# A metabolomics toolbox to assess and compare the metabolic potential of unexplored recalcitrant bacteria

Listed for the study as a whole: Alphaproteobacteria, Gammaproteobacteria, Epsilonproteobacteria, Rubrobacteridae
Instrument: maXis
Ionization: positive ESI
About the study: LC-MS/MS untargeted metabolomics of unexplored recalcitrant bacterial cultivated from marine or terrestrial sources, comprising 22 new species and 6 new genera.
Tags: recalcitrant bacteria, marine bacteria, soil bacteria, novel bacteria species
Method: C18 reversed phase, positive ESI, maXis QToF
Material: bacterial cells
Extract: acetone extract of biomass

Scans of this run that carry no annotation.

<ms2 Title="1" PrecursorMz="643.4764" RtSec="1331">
<peak_mz>643.4758 641.4208 640.9197 641.9235 641.4921 226.9535</peak_mz>
<y>100 17 15 12 3 2</y>
</ms2>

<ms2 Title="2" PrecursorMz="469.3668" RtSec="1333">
<peak_mz>329.1730 189.0163 469.3674 129.9884 330.1775 171.0063 265.9650 467.3697 197.9767</peak_mz>
<y>100 33 30 16 16 14 12 8 7</y>
</ms2>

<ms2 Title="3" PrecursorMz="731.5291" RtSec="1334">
<peak_mz>731.5290 729.9790 729.4779 728.9723 226.9521 698.4567 729.0103 309.2812</peak_mz>
<y>100 6 5 4 2 2 1 1</y>
</ms2>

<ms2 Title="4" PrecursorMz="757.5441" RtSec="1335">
<peak_mz>757.5446 226.9522 90.9772 687.5017</peak_mz>
<y>100 4 2 2</y>
</ms2>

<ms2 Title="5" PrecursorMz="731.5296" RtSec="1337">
<peak_mz>731.5286 729.4765 728.9728 729.9747 226.9519</peak_mz>
<y>100 3 2 2 1</y>
</ms2>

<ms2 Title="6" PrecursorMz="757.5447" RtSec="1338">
<peak_mz>757.5438 226.9528 90.9771</peak_mz>
<y>100 3 2</y>
</ms2>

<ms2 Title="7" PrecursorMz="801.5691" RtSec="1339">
<peak_mz>801.5702 226.9527 731.5275 732.5272</peak_mz>
<y>100 4 2 2</y>
</ms2>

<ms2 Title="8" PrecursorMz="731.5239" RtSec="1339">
<peak_mz>731.5282 729.4745 728.9708 729.9758 699.4670</peak_mz>
<y>100 4 3 2 2</y>
</ms2>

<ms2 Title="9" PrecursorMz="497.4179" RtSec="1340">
<peak_mz>497.4179 226.9521 158.9646 90.9769 495.4015</peak_mz>
<y>100 38 13 12 4</y>
</ms2>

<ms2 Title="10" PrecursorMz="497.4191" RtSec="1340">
<peak_mz>497.4182 226.9525 90.9766 158.9642 495.4008</peak_mz>
<y>100 21 8 6 2</y>
</ms2>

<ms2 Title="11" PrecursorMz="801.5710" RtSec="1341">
<peak_mz>801.5697 226.9522 731.5300</peak_mz>
<y>100 4 2</y>
</ms2>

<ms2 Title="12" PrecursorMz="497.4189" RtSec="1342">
<peak_mz>497.4185 226.9523 158.9650 90.9770 495.4025</peak_mz>
<y>100 20 6 5 1</y>
</ms2>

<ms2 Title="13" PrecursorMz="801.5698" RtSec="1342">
<peak_mz>801.5695 226.9514 90.9767</peak_mz>
<y>100 3 2</y>
</ms2>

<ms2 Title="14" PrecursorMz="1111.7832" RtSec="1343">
<peak_mz>1111.7822 1109.7678 226.9512 813.5323 90.9772 831.5422 158.9646</peak_mz>
<y>100 34 5 5 4 4 4</y>
</ms2>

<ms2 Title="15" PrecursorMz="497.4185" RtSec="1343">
<peak_mz>497.4184 226.9520 90.9769 158.9648 495.4026</peak_mz>
<y>100 21 7 7 1</y>
</ms2>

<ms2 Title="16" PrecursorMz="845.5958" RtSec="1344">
<peak_mz>845.5956 775.5547 776.5577 90.9766 226.9520 643.4282</peak_mz>
<y>100 6 4 3 3 2</y>
</ms2>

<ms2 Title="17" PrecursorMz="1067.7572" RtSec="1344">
<peak_mz>1067.7565 1065.7418 226.9521 90.9765 787.5168 769.5074</peak_mz>
<y>100 36 4 3 2 2</y>
</ms2>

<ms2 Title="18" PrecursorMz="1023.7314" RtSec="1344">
<peak_mz>1023.7315 1021.7161 226.9520 725.4821</peak_mz>
<y>100 30 3 2</y>
</ms2>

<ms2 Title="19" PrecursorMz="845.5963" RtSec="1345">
<peak_mz>845.5951 643.4305 226.9513 776.5554 775.5524 90.9766</peak_mz>
<y>100 3 2 2 2 1</y>
</ms2>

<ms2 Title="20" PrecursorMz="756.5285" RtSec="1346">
<peak_mz>756.5290 173.1554 226.9529 754.5550</peak_mz>
<y>100 2 2 2</y>
</ms2>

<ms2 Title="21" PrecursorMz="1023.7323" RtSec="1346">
<peak_mz>1023.7303 1021.7151 226.9523 309.2796</peak_mz>
<y>100 37 4 3</y>
</ms2>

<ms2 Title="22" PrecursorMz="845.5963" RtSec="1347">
<peak_mz>845.5957 233.0775 643.4295 226.9525 90.9768 644.4317 775.5559 779.4042</peak_mz>
<y>100 3 3 3 2 2 1 1</y>
</ms2>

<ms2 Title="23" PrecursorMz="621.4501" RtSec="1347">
<peak_mz>621.4482 619.4394 619.9133 589.3988 211.0947 226.9529</peak_mz>
<y>100 25 11 5 4 4</y>
</ms2>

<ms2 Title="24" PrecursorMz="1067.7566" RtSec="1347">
<peak_mz>1067.7570 1065.7423 309.2794 771.5230 372.2755 310.2827 843.5413 226.9525 785.4971</peak_mz>
<y>100 21 5 2 2 2 2 2 1</y>
</ms2>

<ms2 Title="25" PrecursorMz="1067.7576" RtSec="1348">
<peak_mz>1067.7579 1065.7427 309.2793 843.5415 771.5220 785.5018 372.2761 844.5447 310.2833 226.9535 489.2670 772.5264 857.5610 786.5078</peak_mz>
<y>100 14 4 2 2 2 1 1 1 1 1 1 1 1</y>
</ms2>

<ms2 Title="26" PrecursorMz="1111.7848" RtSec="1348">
<peak_mz>1111.7850 1109.7689 309.2795 829.5303 887.5701 815.5499 226.9523 372.2745 816.5534 90.9768 158.9649 888.5740 830.5287 310.2823 498.9030 1011.6929 901.5833 943.6395</peak_mz>
<y>100 11 4 3 3 3 2 2 1 1 1 1 1 1 1 1 1 1</y>
</ms2>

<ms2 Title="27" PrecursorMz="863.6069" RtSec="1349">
<peak_mz>863.6072 861.5690 226.9525 551.3057 90.9772</peak_mz>
<y>100 3 1 1 1</y>
</ms2>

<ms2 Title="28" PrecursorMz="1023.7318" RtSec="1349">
<peak_mz>1023.7326 1021.7177 309.2796 799.5172 90.9769 727.4956 372.2753</peak_mz>
<y>100 14 3 1 1 1 1</y>
</ms2>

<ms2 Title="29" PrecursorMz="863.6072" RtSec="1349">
<peak_mz>863.6072 861.5735 226.9514 551.3027</peak_mz>
<y>100 2 1 1</y>
</ms2>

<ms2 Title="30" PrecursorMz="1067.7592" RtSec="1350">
<peak_mz>1067.7577 1065.7430 771.5240 309.2790 843.5441 785.5032 772.5278 310.2832 226.9520 857.5582 90.9764 786.5058 727.4953 489.2694 844.5451 857.5261</peak_mz>
<y>100 9 3 2 2 2 1 1 1 1 1 1 1 1 1 1</y>
</ms2>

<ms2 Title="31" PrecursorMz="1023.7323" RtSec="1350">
<peak_mz>1023.7321 1021.7159 309.2792 799.5215 727.4952 226.9510 372.2749 741.4755 310.2810 889.6201 813.5331</peak_mz>
<y>100 9 2 1 1 1 1 1 1 1 1</y>
</ms2>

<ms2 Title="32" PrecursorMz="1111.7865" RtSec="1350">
<peak_mz>1111.7834 1109.7667 887.5700 815.5489 829.5273 309.2794 226.9521 90.9764 158.9647 816.5512 310.2838 888.5692 771.5198 830.5307 430.9163 1011.6996 831.5361 929.6180</peak_mz>
<y>100 8 3 3 3 2 2 2 2 2 1 1 1 1 1 1 1 1</y>
</ms2>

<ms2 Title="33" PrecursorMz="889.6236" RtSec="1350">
<peak_mz>889.6235 819.5786 820.5795 226.9533 551.3065</peak_mz>
<y>100 3 2 2 2</y>
</ms2>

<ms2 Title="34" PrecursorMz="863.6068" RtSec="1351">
<peak_mz>863.6065 226.9519 551.3029 861.5720</peak_mz>
<y>100 1 1 1</y>
</ms2>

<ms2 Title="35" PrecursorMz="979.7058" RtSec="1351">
<peak_mz>979.7065 977.6909 309.2786 226.9513 90.9766 755.4902 310.2846 683.4709</peak_mz>
<y>100 7 2 2 1 1 1 1</y>
</ms2>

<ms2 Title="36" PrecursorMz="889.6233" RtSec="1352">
<peak_mz>889.6229 819.5819 226.9540 90.9772 551.3033</peak_mz>
<y>100 3 2 2 1</y>
</ms2>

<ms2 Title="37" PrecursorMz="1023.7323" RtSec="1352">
<peak_mz>1023.7313 1021.7158 309.2797 799.5164 727.4973 226.9523 310.2824 800.5228 889.6163</peak_mz>
<y>100 9 2 2 1 1 1 1 1</y>
</ms2>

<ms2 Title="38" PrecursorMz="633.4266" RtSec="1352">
<peak_mz>633.4257 226.9515 90.9768 362.9271 309.2770 430.9144 158.9641 599.4113 599.9159 630.9343</peak_mz>
<y>100 20 8 5 2 2 2 1 1 1</y>
</ms2>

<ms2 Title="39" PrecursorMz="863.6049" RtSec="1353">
<peak_mz>863.6063 226.9532 90.9772 551.3015</peak_mz>
<y>100 1 1 1</y>
</ms2>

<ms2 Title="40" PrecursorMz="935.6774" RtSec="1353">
<peak_mz>935.6799 933.6541 90.9762</peak_mz>
<y>100 17 2</y>
</ms2>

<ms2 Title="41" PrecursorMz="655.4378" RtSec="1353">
<peak_mz>655.4390 309.2785 305.2465 621.4301 226.9516 621.9258</peak_mz>
<y>100 4 2 2 1 1</y>
</ms2>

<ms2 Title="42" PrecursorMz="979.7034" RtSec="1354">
<peak_mz>979.7052 977.6910 309.2793 226.9522 199.1675</peak_mz>
<y>100 12 2 2 1</y>
</ms2>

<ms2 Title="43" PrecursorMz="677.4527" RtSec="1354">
<peak_mz>677.4530 309.2802 305.2486 675.4933 643.4382 642.4288 675.9370</peak_mz>
<y>100 5 3 3 2 1 1</y>
</ms2>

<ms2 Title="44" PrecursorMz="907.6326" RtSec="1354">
<peak_mz>907.6331 905.5936 226.9523 90.9771 430.9156 362.9289</peak_mz>
<y>100 5 4 3 2 2</y>
</ms2>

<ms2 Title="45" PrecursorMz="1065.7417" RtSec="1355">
<peak_mz>1065.7426 309.2799 771.5244 843.5433 310.2824 844.5491 305.2496 857.5565 1063.8024 783.4855 521.2826 90.9766 772.5261</peak_mz>
<y>100 5 3 3 2 2 2 1 1 1 1 1 1</y>
</ms2>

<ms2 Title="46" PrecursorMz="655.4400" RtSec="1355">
<peak_mz>655.4391 521.2793 309.2797 305.2470 621.4254 652.9460 226.9525 385.3053 90.9768</peak_mz>
<y>100 3 2 2 2 2 1 1 1</y>
</ms2>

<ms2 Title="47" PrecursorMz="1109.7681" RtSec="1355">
<peak_mz>1109.7690 815.5504 827.5128 309.2790 887.5710 816.5526 888.5770 828.5156 310.2832 829.5308 305.2473 1107.8284 901.5860</peak_mz>
<y>100 6 5 4 4 2 2 2 2 2 2 1 1</y>
</ms2>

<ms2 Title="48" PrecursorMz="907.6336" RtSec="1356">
<peak_mz>907.6329 905.5958 90.9766 226.9513 595.3316 362.9261</peak_mz>
<y>100 2 2 1 1 1</y>
</ms2>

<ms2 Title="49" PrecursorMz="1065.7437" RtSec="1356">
<peak_mz>1065.7421 309.2791 771.5228 843.5449 310.2819 305.2485 783.4854 844.5454 772.5263 857.5559 306.2507 785.5007 199.1692 81.0702 226.9518</peak_mz>
<y>100 6 4 4 3 2 2 2 2 1 1 1 1 1 1</y>
</ms2>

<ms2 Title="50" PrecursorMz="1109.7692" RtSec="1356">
<peak_mz>1109.7687 815.5505 309.2802 887.5708 827.5146 310.2823 816.5541 305.2490 888.5754 830.5298 829.5287 828.5167</peak_mz>
<y>100 5 5 5 2 2 2 2 1 1 1 1</y>
</ms2>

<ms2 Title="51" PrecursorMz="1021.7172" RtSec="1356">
<peak_mz>1021.7163 309.2793 305.2490 310.2827 799.5192 727.4971 199.1691 739.4615 800.5213 306.2509</peak_mz>
<y>100 6 3 3 3 2 1 1 1 1</y>
</ms2>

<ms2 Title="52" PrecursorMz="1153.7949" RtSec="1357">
<peak_mz>1153.7946 859.5742 931.5947 860.5764 871.5389 309.2791 873.5515 872.5416 385.3052 1151.8602 932.5961 310.2834 874.5515</peak_mz>
<y>100 7 5 4 4 3 2 2 2 2 1 1 1</y>
</ms2>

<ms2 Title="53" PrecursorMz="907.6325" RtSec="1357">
<peak_mz>907.6330 595.3298 226.9527 905.5983 309.2806 340.3300</peak_mz>
<y>100 1 1 1 1 1</y>
</ms2>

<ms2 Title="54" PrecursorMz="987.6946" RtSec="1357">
<peak_mz>987.6954 705.4382 309.2800 283.2641 310.2826</peak_mz>
<y>100 2 1 1 1</y>
</ms2>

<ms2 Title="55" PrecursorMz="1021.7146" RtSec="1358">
<peak_mz>1021.7161 309.2790 305.2478 799.5195 310.2826 727.4928 199.1710</peak_mz>
<y>100 7 2 2 2 2 2</y>
</ms2>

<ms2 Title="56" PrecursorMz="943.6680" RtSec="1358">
<peak_mz>943.6697 226.9516</peak_mz>
<y>100 1</y>
</ms2>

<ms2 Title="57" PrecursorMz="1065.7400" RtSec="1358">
<peak_mz>1065.7430 309.2790 771.5260 843.5431 310.2830 772.5254 305.2485 844.5471 783.4840 199.1688 785.5038 385.3063</peak_mz>
<y>100 6 4 3 3 2 2 2 2 1 1 1</y>
</ms2>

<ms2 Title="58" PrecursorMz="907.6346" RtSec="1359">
<peak_mz>907.6332 90.9766 595.3298 226.9526 430.9153</peak_mz>
<y>100 2 1 1 1</y>
</ms2>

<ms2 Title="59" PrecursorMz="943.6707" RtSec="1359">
<peak_mz>943.6697 226.9516</peak_mz>
<y>100 2</y>
</ms2>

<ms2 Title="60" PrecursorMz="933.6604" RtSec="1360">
<peak_mz>933.6583 309.2803 305.2485 226.9517 199.1702 711.4669 310.2836</peak_mz>
<y>100 3 2 1 1 1 1</y>
</ms2>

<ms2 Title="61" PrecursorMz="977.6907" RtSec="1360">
<peak_mz>977.6895 907.6337 309.2798 908.6387 305.2492 909.6438 310.2820 755.4922 90.9773</peak_mz>
<y>100 9 5 4 2 2 2 2 1</y>
</ms2>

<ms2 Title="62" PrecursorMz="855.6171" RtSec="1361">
<peak_mz>855.6180 226.9526 339.3287</peak_mz>
<y>100 2 2</y>
</ms2>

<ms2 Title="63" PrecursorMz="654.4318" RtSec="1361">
<peak_mz>654.4326 321.2434 309.2794 652.4429 521.2775</peak_mz>
<y>100 2 2 1 1</y>
</ms2>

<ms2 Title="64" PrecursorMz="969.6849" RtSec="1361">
<peak_mz>969.6864 309.2798 967.6334 321.2427 365.3409 697.4751 967.7021 226.9523 90.9771</peak_mz>
<y>100 12 8 6 4 3 3 3 2</y>
</ms2>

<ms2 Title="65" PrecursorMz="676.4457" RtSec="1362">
<peak_mz>676.4458 309.2804 321.2424 674.4569 277.2167 610.4422 305.2493</peak_mz>
<y>100 4 3 2 2 2 1</y>
</ms2>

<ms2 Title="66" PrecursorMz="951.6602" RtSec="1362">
<peak_mz>951.6605 949.6315 226.9518 639.3564</peak_mz>
<y>100 3 2 2</y>
</ms2>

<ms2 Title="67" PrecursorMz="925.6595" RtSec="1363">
<peak_mz>925.6594 923.6064 309.2794 321.2444 226.9519 365.3436 90.9769</peak_mz>
<y>100 11 6 5 4 4 3</y>
</ms2>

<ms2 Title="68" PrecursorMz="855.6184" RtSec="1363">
<peak_mz>855.6170 226.9527</peak_mz>
<y>100 3</y>
</ms2>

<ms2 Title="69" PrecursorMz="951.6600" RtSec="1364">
<peak_mz>951.6608 949.6270 639.3575 640.3621</peak_mz>
<y>100 2 1 1</y>
</ms2>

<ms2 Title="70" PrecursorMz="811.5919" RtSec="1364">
<peak_mz>811.5909 226.9531 809.5330 610.4442 90.9772 265.9641</peak_mz>
<y>100 5 4 4 3 3</y>
</ms2>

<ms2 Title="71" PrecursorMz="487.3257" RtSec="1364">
<peak_mz>487.3247 485.3591</peak_mz>
<y>100 4</y>
</ms2>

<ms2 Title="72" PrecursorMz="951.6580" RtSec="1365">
<peak_mz>951.6602 639.3584 949.6385 949.7101 226.9517</peak_mz>
<y>100 2 1 1 1</y>
</ms2>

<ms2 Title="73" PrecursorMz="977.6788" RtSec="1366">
<peak_mz>977.6873 309.2794 226.9537 90.9774 310.2817</peak_mz>
<y>100 2 1 1 1</y>
</ms2>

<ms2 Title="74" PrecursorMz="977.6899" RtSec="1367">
<peak_mz>977.6868 309.2805 90.9770 226.9516 362.9280 307.2638 975.6628</peak_mz>
<y>100 3 2 2 1 1 1</y>
</ms2>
